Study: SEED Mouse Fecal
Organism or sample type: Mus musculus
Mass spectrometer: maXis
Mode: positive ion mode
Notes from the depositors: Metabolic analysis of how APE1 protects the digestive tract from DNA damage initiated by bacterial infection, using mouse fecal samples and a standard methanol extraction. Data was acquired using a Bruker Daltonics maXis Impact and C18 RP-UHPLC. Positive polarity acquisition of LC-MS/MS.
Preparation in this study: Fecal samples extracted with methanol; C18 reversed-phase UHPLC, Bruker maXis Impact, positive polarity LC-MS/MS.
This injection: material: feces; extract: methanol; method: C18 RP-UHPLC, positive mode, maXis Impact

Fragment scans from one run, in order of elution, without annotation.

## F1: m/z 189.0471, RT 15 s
#m/z | Relative intensity
147.0257 | 27
137.0407 | 34
129.0150 | 26
119.0304 | 67
111.0151 | 13
103.0176 | 11
102.0213 | 12
101.0200 | 100
85.0248 | 10
83.0096 | 40

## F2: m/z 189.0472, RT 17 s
#m/z | Relative intensity
147.0257 | 26
137.0410 | 37
129.0151 | 24
119.0304 | 71
111.0154 | 13
103.0179 | 13
102.0208 | 12
101.0199 | 100
85.0249 | 13
83.0097 | 38

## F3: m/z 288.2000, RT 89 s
#m/z | Relative intensity
242.0128 | 18
175.1209 | 10
163.0591 | 6
162.0551 | 100
148.0410 | 5
144.0436 | 10
143.1162 | 6
91.0545 | 5
86.0975 | 8
84.0822 | 7

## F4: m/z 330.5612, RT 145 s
#m/z | Relative intensity
282.0287 | 20
264.0178 | 20
256.0495 | 6
246.0078 | 23
238.0393 | 8
220.0288 | 9
202.0181 | 13
190.0509 | 5
163.0579 | 11
162.0552 | 100

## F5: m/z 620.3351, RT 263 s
#m/z | Relative intensity
558.0182 | 30
540.0073 | 100
477.9901 | 38
472.2828 | 21
454.2711 | 27
393.9732 | 21
363.1924 | 20
277.1924 | 21
250.1083 | 45
206.1186 | 43

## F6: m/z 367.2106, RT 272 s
#m/z | Relative intensity
367.2105 | 100
221.1194 | 7
209.0813 | 8
199.1479 | 8
169.1005 | 5
159.1195 | 5
147.1158 | 5
131.0513 | 8
123.0815 | 11
107.0864 | 5

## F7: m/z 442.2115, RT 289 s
#m/z | Relative intensity
439.1882 | 12
422.1646 | 10
352.0901 | 9
351.0884 | 35
325.1074 | 9
309.0704 | 9
308.0694 | 41
177.0546 | 37
145.0298 | 21
137.0603 | 100

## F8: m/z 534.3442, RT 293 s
#m/z | Relative intensity
534.3485 | 6
363.2380 | 26
362.2341 | 100
344.2234 | 15
241.1917 | 8

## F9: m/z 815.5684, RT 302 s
#m/z | Relative intensity
407.2795 | 23
389.2702 | 49
373.2733 | 47
372.2631 | 16
371.2595 | 50
356.2670 | 17
355.2644 | 77
354.2520 | 29
353.2492 | 100
335.2379 | 22

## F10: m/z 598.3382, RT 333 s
#m/z | Relative intensity
355.2641 | 5
209.0641 | 7
208.0611 | 56
191.0535 | 6
190.0504 | 44
163.0590 | 10
162.0553 | 100
146.0604 | 5

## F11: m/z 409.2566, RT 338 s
#m/z | Relative intensity
409.2546 | 100
355.2649 | 10
295.1514 | 10
161.1328 | 10
159.1187 | 12
147.1188 | 8
145.1006 | 10
133.1004 | 11
114.0908 | 8
81.0706 | 11

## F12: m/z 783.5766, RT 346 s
#m/z | Relative intensity
392.2877 | 12
391.2849 | 42
374.2781 | 27
373.2745 | 100
357.2780 | 14
356.2675 | 22
355.2640 | 85
337.2535 | 20
310.2618 | 14
309.2586 | 53

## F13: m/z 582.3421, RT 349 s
#m/z | Relative intensity
355.2636 | 8
193.0697 | 9
192.0661 | 56
175.0576 | 7
174.0552 | 59
162.0561 | 4
147.0642 | 11
146.0604 | 100

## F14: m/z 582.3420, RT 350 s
#m/z | Relative intensity
355.2631 | 9
192.0662 | 58
190.0500 | 7
175.0590 | 8
174.0550 | 51
162.0565 | 11
155.0827 | 6
147.0625 | 9
146.0605 | 100
127.0879 | 7

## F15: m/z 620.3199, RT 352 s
#m/z | Relative intensity
620.3188 | 84
558.0170 | 26
540.0063 | 86
477.9888 | 32
475.9941 | 15
455.9890 | 14
413.2670 | 28
393.9717 | 15
231.0458 | 11
230.0434 | 100

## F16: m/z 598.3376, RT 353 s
#m/z | Relative intensity
356.2668 | 13
355.2637 | 45
209.0642 | 9
208.0608 | 71
191.0535 | 6
190.0503 | 48
163.0583 | 10
162.0553 | 100
146.0607 | 4

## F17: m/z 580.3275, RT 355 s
#m/z | Relative intensity
356.2671 | 25
355.2643 | 73
271.1790 | 8
209.0662 | 8
208.0607 | 63
192.0660 | 35
190.0503 | 36
174.0555 | 32
162.0554 | 100
146.0603 | 59

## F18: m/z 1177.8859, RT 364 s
#m/z | Relative intensity
786.5954 | 12
785.5922 | 23
767.5811 | 5
376.2931 | 7
375.2897 | 28
359.2858 | 5
358.2827 | 40
357.2797 | 100
339.2689 | 9

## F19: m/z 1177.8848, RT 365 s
#m/z | Relative intensity
786.5962 | 9
785.5922 | 17
376.2935 | 6
375.2901 | 21
358.2830 | 31
357.2798 | 100
339.2692 | 7

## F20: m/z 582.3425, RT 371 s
#m/z | Relative intensity
356.2673 | 18
355.2640 | 60
245.1539 | 5
193.0688 | 10
192.0658 | 76
175.0585 | 8
174.0553 | 61
147.0635 | 11
146.0604 | 100

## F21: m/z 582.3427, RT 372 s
#m/z | Relative intensity
356.2671 | 20
355.2635 | 64
245.1535 | 5
193.0689 | 9
192.0659 | 72
175.0588 | 8
174.0553 | 61
147.0634 | 10
146.0603 | 100

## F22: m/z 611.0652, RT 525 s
#m/z | Relative intensity
611.0597 | 100
341.1539 | 12
295.1503 | 13
237.1114 | 13
195.0978 | 14
193.0818 | 14
181.0834 | 14
137.0579 | 17
123.0420 | 34
117.0927 | 18

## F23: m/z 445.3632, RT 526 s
#m/z | Relative intensity
445.3626 | 100
443.3492 | 9
255.1183 | 11
237.1085 | 9
197.0753 | 7
183.0626 | 9
181.0833 | 8
137.0574 | 7
123.0800 | 11
123.0408 | 11

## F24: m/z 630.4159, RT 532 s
#m/z | Relative intensity
630.4096 | 100
329.1590 | 9
295.1536 | 7
237.1108 | 8
209.0787 | 7
197.0784 | 9
181.0830 | 7
137.0576 | 7
123.0410 | 11
117.0906 | 7

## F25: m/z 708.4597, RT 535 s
#m/z | Relative intensity
708.4565 | 100
329.1562 | 10
209.0777 | 7
197.0778 | 10
195.0980 | 8
181.0824 | 9
133.0846 | 8
123.0415 | 11
117.0912 | 8
99.0804 | 8

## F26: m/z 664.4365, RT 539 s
#m/z | Relative intensity
664.4322 | 100
329.1556 | 6
295.1507 | 4
255.1173 | 6
197.0773 | 7
193.0824 | 5
179.0672 | 5
137.0572 | 5
123.0409 | 5
117.0915 | 7

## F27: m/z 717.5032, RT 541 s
#m/z | Relative intensity
621.4153 | 43
563.3757 | 60
505.3306 | 79
447.2904 | 99
389.2489 | 90
313.1975 | 40
233.1720 | 44
175.1324 | 97
123.0415 | 45
117.0908 | 100

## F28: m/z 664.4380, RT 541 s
#m/z | Relative intensity
664.4318 | 100
563.3739 | 4
447.2870 | 4
389.2477 | 4
329.1605 | 6
255.1183 | 6
197.0768 | 6
181.0844 | 5
123.0421 | 9
117.0911 | 6

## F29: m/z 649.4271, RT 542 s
#m/z | Relative intensity
649.4214 | 100
621.4123 | 4
447.2898 | 4
329.1562 | 9
197.0773 | 4
193.0830 | 5
175.1343 | 4
123.0799 | 4
123.0415 | 5
117.0912 | 8

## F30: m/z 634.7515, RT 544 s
#m/z | Relative intensity
634.7464 | 100
632.3990 | 5
632.1509 | 6
631.9016 | 6
505.3353 | 6
329.1550 | 10
197.0763 | 6
181.0828 | 6
123.0418 | 7
117.0900 | 6

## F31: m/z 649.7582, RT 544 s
#m/z | Relative intensity
649.7556 | 100
563.3713 | 5
505.3285 | 5
447.2896 | 7
329.1541 | 9
197.0759 | 7
181.0827 | 5
137.0570 | 5
123.0414 | 10
117.0899 | 8

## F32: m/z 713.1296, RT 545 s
#m/z | Relative intensity
713.1277 | 100
237.1094 | 3
197.0757 | 3
177.1113 | 3
175.1306 | 3
137.0560 | 3
123.0410 | 4
117.0905 | 3
115.0745 | 3
89.0593 | 3

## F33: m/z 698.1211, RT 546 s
#m/z | Relative intensity
698.1183 | 100
695.4262 | 4
197.0773 | 5
181.0825 | 4
175.1308 | 4
157.1209 | 4
137.0560 | 4
133.0856 | 6
123.0404 | 8
89.0600 | 4

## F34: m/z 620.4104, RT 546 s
#m/z | Relative intensity
620.4039 | 73
558.0103 | 32
541.0060 | 12
540.0015 | 100
477.9856 | 40
475.9891 | 18
455.9841 | 15
415.9711 | 11
393.9683 | 21
331.9511 | 9

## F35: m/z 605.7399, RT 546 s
#m/z | Relative intensity
603.4985 | 44
603.4586 | 36
603.4167 | 36
447.2901 | 59
389.2507 | 36
377.2117 | 33
181.0823 | 41
133.0859 | 48
123.0413 | 100
117.0897 | 64

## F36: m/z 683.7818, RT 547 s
#m/z | Relative intensity
683.7774 | 100
329.1545 | 3
255.1160 | 3
237.1100 | 5
181.0811 | 4
177.1115 | 4
137.0568 | 4
133.0854 | 7
123.0414 | 6
117.0904 | 6

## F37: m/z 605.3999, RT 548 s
#m/z | Relative intensity
605.3940 | 100
603.4816 | 5
505.3307 | 5
447.2905 | 5
389.2477 | 4
255.1195 | 4
197.0788 | 4
175.1312 | 4
123.0420 | 7
117.0903 | 5

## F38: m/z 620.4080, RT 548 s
#m/z | Relative intensity
620.4037 | 32
558.0129 | 30
540.0017 | 100
477.9846 | 38
475.9897 | 20
455.9833 | 22
415.9679 | 13
413.9729 | 14
393.9670 | 25
331.9522 | 13

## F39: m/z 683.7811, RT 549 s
#m/z | Relative intensity
683.7776 | 100
255.1185 | 4
209.0772 | 3
197.0778 | 3
177.1120 | 3
175.1314 | 4
137.0569 | 5
133.0855 | 5
123.0410 | 7
117.0908 | 5

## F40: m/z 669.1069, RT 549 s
#m/z | Relative intensity
669.1018 | 100
650.6390 | 6
329.1546 | 4
237.1098 | 4
197.0751 | 4
175.1322 | 4
137.0559 | 4
133.0851 | 6
123.0404 | 7
117.0905 | 5

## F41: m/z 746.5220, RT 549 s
#m/z | Relative intensity
737.4932 | 41
679.4561 | 43
621.4160 | 60
563.3713 | 75
505.3297 | 85
447.2911 | 100
389.2488 | 88
175.1326 | 75
157.1208 | 39
117.0905 | 81

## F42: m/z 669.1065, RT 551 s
#m/z | Relative intensity
669.1011 | 100
389.2466 | 3
237.1094 | 3
175.1326 | 4
137.0562 | 2
133.0849 | 3
123.0406 | 5
117.0905 | 6
89.0608 | 3
87.0441 | 3

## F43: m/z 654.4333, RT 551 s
#m/z | Relative intensity
654.4260 | 100
329.1538 | 4
193.0823 | 3
175.1317 | 4
157.1223 | 3
137.0560 | 4
133.0850 | 4
123.0815 | 3
123.0412 | 7
117.0909 | 5

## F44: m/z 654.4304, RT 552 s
#m/z | Relative intensity
654.4238 | 100
393.2051 | 4
389.2466 | 4
237.1056 | 4
209.0764 | 4
175.1305 | 5
137.0567 | 3
133.0845 | 4
123.0401 | 5
117.0902 | 5

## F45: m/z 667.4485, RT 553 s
#m/z | Relative intensity
664.4245 | 69
664.0914 | 100
663.7606 | 52
563.3717 | 43
389.2462 | 51
223.0895 | 44
197.0769 | 45
137.0554 | 57
123.0410 | 79
117.0901 | 61

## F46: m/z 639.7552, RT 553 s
#m/z | Relative intensity
639.7474 | 100
447.2851 | 4
237.1079 | 5
197.0753 | 4
195.0964 | 4
181.0824 | 4
157.1201 | 5
137.0548 | 4
123.0403 | 6
117.0898 | 9

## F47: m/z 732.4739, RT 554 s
#m/z | Relative intensity
732.4700 | 100
209.0750 | 2
177.1095 | 2
175.1321 | 2
144.0758 | 2
133.0856 | 4
123.0412 | 4
117.0894 | 3
115.0743 | 2
99.0791 | 3

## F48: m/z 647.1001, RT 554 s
#m/z | Relative intensity
645.4879 | 100
505.3209 | 62
447.2781 | 63
389.2444 | 74
329.1544 | 88
197.0760 | 68
181.0824 | 68
175.1307 | 64
123.0399 | 58
117.0902 | 83

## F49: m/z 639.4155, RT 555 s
#m/z | Relative intensity
639.4110 | 100
635.8926 | 3
563.3654 | 3
505.3213 | 4
447.2869 | 6
209.0757 | 3
175.1300 | 5
123.0415 | 3
117.0891 | 5
87.0438 | 3

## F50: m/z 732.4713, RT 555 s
#m/z | Relative intensity
732.4686 | 100
255.1177 | 3
197.0773 | 2
195.0969 | 3
181.0829 | 3
175.1302 | 3
137.0549 | 2
133.0850 | 3
123.0394 | 3
117.0891 | 4

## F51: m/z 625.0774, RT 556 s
#m/z | Relative intensity
625.0699 | 10
623.0215 | 18
622.0189 | 100
539.9983 | 13
477.9799 | 4

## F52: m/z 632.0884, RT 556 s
#m/z | Relative intensity
563.3725 | 55
505.3239 | 67
447.2865 | 87
389.2447 | 61
329.1537 | 83
313.1581 | 58
195.0972 | 67
133.0837 | 95
123.0401 | 100
117.0898 | 77

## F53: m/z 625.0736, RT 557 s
#m/z | Relative intensity
625.0698 | 14
623.0208 | 18
622.0173 | 100
558.0070 | 5
539.9968 | 13
477.9805 | 5

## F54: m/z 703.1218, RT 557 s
#m/z | Relative intensity
703.1164 | 100
329.1541 | 2
255.1148 | 3
209.0761 | 2
184.0710 | 5
177.1085 | 2
123.0388 | 3
117.0892 | 5
115.0744 | 3
89.0585 | 3

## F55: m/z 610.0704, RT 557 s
#m/z | Relative intensity
447.2849 | 69
389.2435 | 50
329.1544 | 51
197.0736 | 58
181.0813 | 55
175.1295 | 93
123.0396 | 100
117.0887 | 90
99.0789 | 72
87.0433 | 51

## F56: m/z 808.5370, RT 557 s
#m/z | Relative intensity
808.5367 | 100
549.3534 | 2
447.2849 | 3
389.2447 | 2
175.1299 | 2
157.1200 | 2
133.0841 | 2
123.0397 | 2
117.0886 | 3
89.0596 | 2

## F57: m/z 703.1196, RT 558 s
#m/z | Relative intensity
703.1153 | 100
197.0754 | 3
184.0690 | 4
181.0799 | 2
175.1302 | 3
157.1181 | 2
137.0569 | 2
133.0832 | 3
123.0395 | 3
117.0890 | 5

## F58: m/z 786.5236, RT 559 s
#m/z | Relative intensity
786.5223 | 100
737.4883 | 2
679.4448 | 2
621.4056 | 2
563.3644 | 2
505.3242 | 2
447.2832 | 3
389.2435 | 2
175.1290 | 2
117.0886 | 3

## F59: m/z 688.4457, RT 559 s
#m/z | Relative intensity
688.4407 | 100
685.4257 | 3
329.1507 | 3
255.1193 | 3
211.0893 | 3
209.0748 | 3
137.0555 | 3
133.0838 | 4
123.0398 | 5
117.0888 | 5

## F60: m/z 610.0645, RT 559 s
#m/z | Relative intensity
610.0589 | 100
505.3265 | 4
447.2842 | 5
181.0803 | 5
175.1301 | 4
157.1200 | 5
137.0558 | 6
133.0824 | 4
123.0389 | 7
117.0884 | 8

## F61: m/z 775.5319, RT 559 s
#m/z | Relative intensity
679.4459 | 53
621.4052 | 61
563.3652 | 75
505.3238 | 91
447.2845 | 93
389.2432 | 100
233.1700 | 42
175.1296 | 77
157.1190 | 41
117.0890 | 92

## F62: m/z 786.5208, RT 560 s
#m/z | Relative intensity
786.5205 | 100
737.4845 | 1
679.4427 | 1
621.4042 | 2
563.3616 | 2
505.3243 | 3
447.2831 | 2
389.2421 | 2
175.1296 | 2
117.0888 | 3

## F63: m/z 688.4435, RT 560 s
#m/z | Relative intensity
688.4374 | 100
329.1483 | 3
197.0740 | 3
181.0811 | 3
157.1187 | 3
137.0552 | 3
133.0824 | 3
123.0395 | 4
117.0880 | 4
89.0580 | 2

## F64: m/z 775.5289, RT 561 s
#m/z | Relative intensity
737.4867 | 42
679.4441 | 44
621.4059 | 70
563.3640 | 72
505.3208 | 78
447.2831 | 100
389.2429 | 88
233.1695 | 39
175.1286 | 70
117.0884 | 100

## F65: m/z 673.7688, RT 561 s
#m/z | Relative intensity
673.7642 | 100
672.1669 | 6
671.9166 | 3
329.1509 | 4
175.1289 | 3
137.0541 | 3
133.0835 | 4
123.0388 | 4
117.0890 | 5
115.0736 | 3

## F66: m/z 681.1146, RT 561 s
#m/z | Relative intensity
679.4402 | 71
447.2840 | 77
440.2549 | 50
389.2380 | 62
177.1079 | 89
175.1286 | 81
157.1192 | 83
137.0539 | 57
123.0391 | 76
117.0892 | 100

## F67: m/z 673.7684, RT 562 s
#m/z | Relative intensity
673.7611 | 100
672.1667 | 7
671.9138 | 5
329.1505 | 3
181.0793 | 3
175.1283 | 4
133.0827 | 3
123.0387 | 4
117.0889 | 5
87.0422 | 3

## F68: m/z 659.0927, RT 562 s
#m/z | Relative intensity
659.0867 | 100
209.0721 | 3
197.0724 | 4
175.1282 | 3
137.0537 | 3
133.0814 | 3
123.0384 | 4
117.0879 | 5
115.0736 | 3
87.0418 | 3

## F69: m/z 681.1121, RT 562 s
#m/z | Relative intensity
679.4417 | 67
563.3602 | 41
469.2783 | 37
447.2804 | 75
389.2404 | 56
175.1285 | 55
157.1191 | 44
123.0390 | 53
117.0893 | 100
115.0726 | 43

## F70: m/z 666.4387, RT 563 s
#m/z | Relative intensity
505.3147 | 77
447.2773 | 75
389.2377 | 66
359.0193 | 56
197.0750 | 57
175.1282 | 68
137.0539 | 67
133.0832 | 52
123.0390 | 79
117.0887 | 100

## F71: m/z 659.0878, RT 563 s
#m/z | Relative intensity
659.0823 | 100
657.4824 | 2
447.2802 | 3
195.0946 | 2
175.1280 | 3
137.0531 | 3
133.0817 | 4
123.0378 | 5
117.0875 | 5
115.0722 | 3

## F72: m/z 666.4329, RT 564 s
#m/z | Relative intensity
563.3557 | 52
505.3182 | 62
447.2747 | 83
389.2384 | 76
359.0157 | 56
197.0719 | 53
175.1265 | 52
157.1178 | 52
123.0377 | 79
117.0875 | 100

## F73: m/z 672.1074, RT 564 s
#m/z | Relative intensity
669.0818 | 78
668.7452 | 100
505.3126 | 61
447.2765 | 67
389.2360 | 54
181.0787 | 55
137.0536 | 54
123.0386 | 55
117.0879 | 60
99.0774 | 57

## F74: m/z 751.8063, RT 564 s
#m/z | Relative intensity
751.8041 | 100
197.0729 | 2
177.1088 | 2
175.1287 | 3
137.0520 | 1
133.0820 | 3
123.0377 | 2
117.0876 | 3
115.0729 | 2
87.0417 | 2

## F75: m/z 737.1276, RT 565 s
#m/z | Relative intensity
737.1247 | 100
329.1455 | 1
177.1045 | 2
175.1258 | 2
137.0520 | 2
133.0820 | 4
123.0373 | 2
117.0871 | 4
115.0718 | 2
89.0575 | 3

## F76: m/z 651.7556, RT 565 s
#m/z | Relative intensity
650.1434 | 100
649.8927 | 61
505.3146 | 22
454.2661 | 19
447.2766 | 32
389.2367 | 26
175.1267 | 31
133.0814 | 22
117.0863 | 35
115.0714 | 19

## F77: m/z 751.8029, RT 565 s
#m/z | Relative intensity
751.7997 | 100
255.1121 | 1
177.1055 | 2
175.1260 | 2
157.1167 | 2
133.0809 | 3
123.0377 | 2
117.0870 | 3
115.0716 | 2
87.0411 | 2

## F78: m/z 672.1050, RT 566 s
#m/z | Relative intensity
669.0789 | 67
668.7453 | 100
668.4101 | 62
505.3168 | 33
447.2739 | 30
389.2343 | 42
329.1463 | 31
181.0775 | 35
123.0381 | 38
117.0867 | 38

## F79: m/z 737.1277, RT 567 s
#m/z | Relative intensity
737.1252 | 100
255.1103 | 1
197.0714 | 1
181.0770 | 2
175.1256 | 3
133.0812 | 3
123.0369 | 2
117.0870 | 3
115.0705 | 2
89.0562 | 2

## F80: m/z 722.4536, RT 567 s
#m/z | Relative intensity
722.4501 | 100
719.9362 | 3
719.6836 | 2
719.4289 | 2
177.1068 | 2
175.1263 | 3
137.0517 | 2
133.0811 | 2
117.0872 | 3
115.0714 | 2

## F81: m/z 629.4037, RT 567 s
#m/z | Relative intensity
629.3950 | 100
627.8815 | 11
505.3127 | 3
447.2758 | 5
389.2366 | 5
329.1476 | 4
133.0823 | 3
123.0371 | 5
117.0871 | 5
99.0776 | 3

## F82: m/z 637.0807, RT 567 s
#m/z | Relative intensity
505.3177 | 68
447.2755 | 100
432.2516 | 58
389.2351 | 65
377.2011 | 59
175.1274 | 62
133.0820 | 60
123.0371 | 75
117.0869 | 89
87.0414 | 51

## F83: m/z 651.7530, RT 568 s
#m/z | Relative intensity
650.1419 | 100
649.8872 | 67
563.3519 | 63
505.3140 | 58
447.2754 | 84
389.2362 | 62
329.1443 | 67
175.1264 | 73
123.0368 | 70
117.0872 | 96

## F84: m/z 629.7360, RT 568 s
#m/z | Relative intensity
629.7324 | 100
628.1335 | 8
627.8850 | 9
563.3569 | 3
505.3210 | 3
447.2794 | 4
389.2375 | 3
175.1280 | 4
123.0386 | 4
117.0877 | 4

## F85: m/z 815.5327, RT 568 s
#m/z | Relative intensity
815.5315 | 100
737.4775 | 1
679.4378 | 2
621.4011 | 2
563.3582 | 2
505.3179 | 2
447.2780 | 2
389.2382 | 2
175.1272 | 2
117.0876 | 2

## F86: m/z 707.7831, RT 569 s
#m/z | Relative intensity
707.7794 | 100
197.0724 | 2
184.0686 | 4
175.1280 | 2
157.1186 | 2
133.0823 | 2
123.0383 | 2
117.0874 | 3
115.0720 | 1
99.0780 | 2

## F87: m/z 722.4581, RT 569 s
#m/z | Relative intensity
722.4541 | 100
719.4351 | 2
197.0732 | 2
175.1266 | 2
133.0827 | 3
123.0378 | 2
117.0870 | 3
99.0780 | 2
89.0568 | 2
87.0424 | 2

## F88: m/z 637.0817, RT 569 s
#m/z | Relative intensity
505.3189 | 66
447.2788 | 70
389.2382 | 74
329.1461 | 82
197.0730 | 57
175.1270 | 60
137.0535 | 65
133.0818 | 55
123.0384 | 100
117.0878 | 73

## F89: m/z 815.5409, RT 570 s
#m/z | Relative intensity
815.5416 | 100
737.4870 | 1
679.4478 | 1
621.4058 | 2
563.3660 | 2
505.3247 | 2
447.2833 | 2
389.2427 | 2
175.1299 | 2
117.0894 | 2

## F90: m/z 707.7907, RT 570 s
#m/z | Relative intensity
707.7864 | 100
403.1866 | 1
184.0698 | 3
175.1290 | 3
157.1204 | 2
133.0847 | 2
123.0399 | 2
117.0881 | 3
115.0734 | 2
87.0434 | 2

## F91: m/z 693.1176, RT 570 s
#m/z | Relative intensity
693.1118 | 100
233.1700 | 1
197.0770 | 1
175.1295 | 3
157.1185 | 1
133.0834 | 2
123.0394 | 2
117.0888 | 4
99.0790 | 1
89.0576 | 1

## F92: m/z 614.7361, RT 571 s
#m/z | Relative intensity
614.7300 | 100
563.3628 | 2
505.3226 | 3
447.2820 | 5
389.2422 | 3
237.1055 | 2
181.0810 | 2
175.1297 | 3
123.0389 | 5
117.0891 | 3

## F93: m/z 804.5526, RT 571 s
#m/z | Relative intensity
801.5128 | 33
801.1784 | 75
800.8435 | 100
800.5095 | 32
621.4041 | 25
563.3649 | 23
505.3252 | 25
447.2838 | 29
389.2435 | 30
117.0887 | 30

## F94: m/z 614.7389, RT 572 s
#m/z | Relative intensity
614.7365 | 100
505.3267 | 2
447.2907 | 3
446.2802 | 3
389.2483 | 4
329.1526 | 3
193.0826 | 2
181.0825 | 2
123.0403 | 3
117.0905 | 2

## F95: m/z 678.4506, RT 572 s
#m/z | Relative intensity
678.4438 | 100
676.4298 | 2
676.1794 | 4
675.9301 | 9
675.6782 | 10
675.4260 | 6
175.1313 | 4
133.0856 | 3
123.0406 | 3
117.0906 | 5

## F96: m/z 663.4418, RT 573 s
#m/z | Relative intensity
663.4366 | 100
197.0772 | 4
175.1315 | 4
133.0855 | 3
123.0417 | 3
117.0907 | 4
115.0754 | 3
108.0849 | 3
89.0592 | 3
87.0442 | 4

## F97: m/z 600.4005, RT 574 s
#m/z | Relative intensity
600.3973 | 100
505.3317 | 3
447.2910 | 3
329.1553 | 3
255.1187 | 3
209.0777 | 3
195.0983 | 3
181.0840 | 3
137.0560 | 5
123.0425 | 5

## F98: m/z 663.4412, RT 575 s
#m/z | Relative intensity
663.4354 | 100
505.3289 | 2
447.2921 | 3
233.1745 | 2
175.1327 | 3
133.0860 | 3
123.0415 | 2
117.0904 | 4
115.0748 | 3
99.0794 | 2

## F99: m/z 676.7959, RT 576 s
#m/z | Relative intensity
673.7691 | 83
673.4377 | 100
673.1027 | 69
563.3772 | 46
505.3296 | 57
447.2892 | 57
389.2491 | 57
329.1546 | 48
175.1310 | 54
117.0904 | 59

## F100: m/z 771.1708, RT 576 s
#m/z | Relative intensity
771.1692 | 100
255.1190 | 1
237.1092 | 1
197.0773 | 1
157.1218 | 2
133.0853 | 3
123.0406 | 2
117.0903 | 2
115.0745 | 2
99.0798 | 2

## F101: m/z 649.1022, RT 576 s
#m/z | Relative intensity
649.0950 | 100
505.3340 | 3
329.1541 | 4
197.0778 | 3
175.1309 | 4
157.1211 | 2
123.0411 | 3
117.0907 | 4
115.0753 | 3
87.0444 | 3

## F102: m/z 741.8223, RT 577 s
#m/z | Relative intensity
741.8196 | 100
739.4811 | 1
195.0985 | 1
177.1114 | 1
175.1330 | 1
157.1213 | 1
137.0570 | 1
133.0844 | 1
117.0901 | 2
115.0751 | 1

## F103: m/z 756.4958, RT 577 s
#m/z | Relative intensity
756.4937 | 100
197.0786 | 2
181.0823 | 2
177.1114 | 2
175.1321 | 1
157.1215 | 2
133.0852 | 2
117.0905 | 2
115.0748 | 1
87.0442 | 2

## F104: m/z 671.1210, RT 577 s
#m/z | Relative intensity
653.4021 | 50
649.0956 | 53
505.3306 | 55
447.2906 | 73
389.2471 | 58
363.1938 | 51
255.1198 | 52
133.0857 | 52
123.0401 | 100
117.0914 | 70

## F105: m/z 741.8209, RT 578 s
#m/z | Relative intensity
741.8187 | 100
505.3238 | 1
177.1103 | 1
175.1330 | 2
157.1220 | 1
133.0849 | 2
123.0407 | 1
117.0905 | 2
115.0744 | 1
99.0797 | 2

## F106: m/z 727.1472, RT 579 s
#m/z | Relative intensity
727.1439 | 100
725.4616 | 1
723.7132 | 1
723.4639 | 2
175.1310 | 1
157.1208 | 1
133.0851 | 2
123.0413 | 1
117.0900 | 2
87.0438 | 1

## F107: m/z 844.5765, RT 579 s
#m/z | Relative intensity
844.5744 | 100
737.4938 | 1
679.4567 | 2
621.4156 | 2
563.3722 | 2
505.3318 | 2
447.2911 | 2
389.2484 | 2
175.1314 | 2
117.0901 | 2

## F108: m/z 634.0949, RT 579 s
#m/z | Relative intensity
634.0858 | 100
632.1584 | 6
631.9046 | 10
631.6539 | 12
631.4025 | 8
505.3338 | 3
447.2924 | 3
329.1553 | 3
175.1326 | 4
117.0908 | 5

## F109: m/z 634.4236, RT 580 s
#m/z | Relative intensity
634.4185 | 100
632.1541 | 4
631.9036 | 7
631.6530 | 10
631.4045 | 6
505.3288 | 3
447.2875 | 4
389.2471 | 3
175.1321 | 3
117.0904 | 4

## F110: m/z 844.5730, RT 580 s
#m/z | Relative intensity
844.5720 | 100
737.4945 | 2
679.4555 | 2
621.4117 | 2
563.3726 | 2
505.3307 | 2
447.2894 | 2
389.2489 | 2
175.1319 | 2
117.0900 | 2

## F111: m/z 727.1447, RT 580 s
#m/z | Relative intensity
727.1422 | 100
723.4689 | 1
505.3271 | 1
447.2819 | 1
175.1314 | 2
133.0847 | 2
117.0900 | 2
115.0747 | 1
99.0797 | 1
87.0430 | 1

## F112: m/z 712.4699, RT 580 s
#m/z | Relative intensity
712.4664 | 100
197.0773 | 1
177.1116 | 1
175.1315 | 2
157.1207 | 2
133.0847 | 2
123.0400 | 1
117.0907 | 3
99.0802 | 1
87.0434 | 1

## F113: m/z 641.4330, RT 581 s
#m/z | Relative intensity
563.3716 | 62
505.3290 | 90
497.3184 | 61
447.2914 | 93
391.2282 | 60
389.2467 | 100
197.0759 | 74
175.1316 | 61
123.0411 | 82
117.0896 | 72

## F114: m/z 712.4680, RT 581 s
#m/z | Relative intensity
712.4649 | 100
447.2800 | 1
389.2465 | 1
175.1308 | 2
133.0846 | 2
123.0413 | 2
117.0901 | 3
99.0795 | 1
89.0588 | 2
87.0436 | 1

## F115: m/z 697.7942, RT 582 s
#m/z | Relative intensity
697.7892 | 100
419.2589 | 2
175.1315 | 4
157.1217 | 2
133.0842 | 2
117.0902 | 3
115.0738 | 2
108.0850 | 2
99.0791 | 2
89.0588 | 2

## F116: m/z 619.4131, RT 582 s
#m/z | Relative intensity
619.4072 | 100
558.0092 | 13
539.9998 | 42
477.9836 | 15
475.9877 | 8
455.9810 | 8
415.9690 | 4
413.9737 | 6
393.9672 | 9
117.0890 | 4

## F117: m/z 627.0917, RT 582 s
#m/z | Relative intensity
624.0266 | 100
505.3282 | 45
447.2849 | 68
438.2798 | 36
389.2458 | 61
237.1064 | 39
175.1325 | 35
133.0839 | 33
123.0407 | 66
117.0897 | 76

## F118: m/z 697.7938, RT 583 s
#m/z | Relative intensity
697.7911 | 100
447.2914 | 1
389.2476 | 1
175.1308 | 3
157.1216 | 1
133.0849 | 2
123.0404 | 2
117.0901 | 3
115.0741 | 1
99.0784 | 2
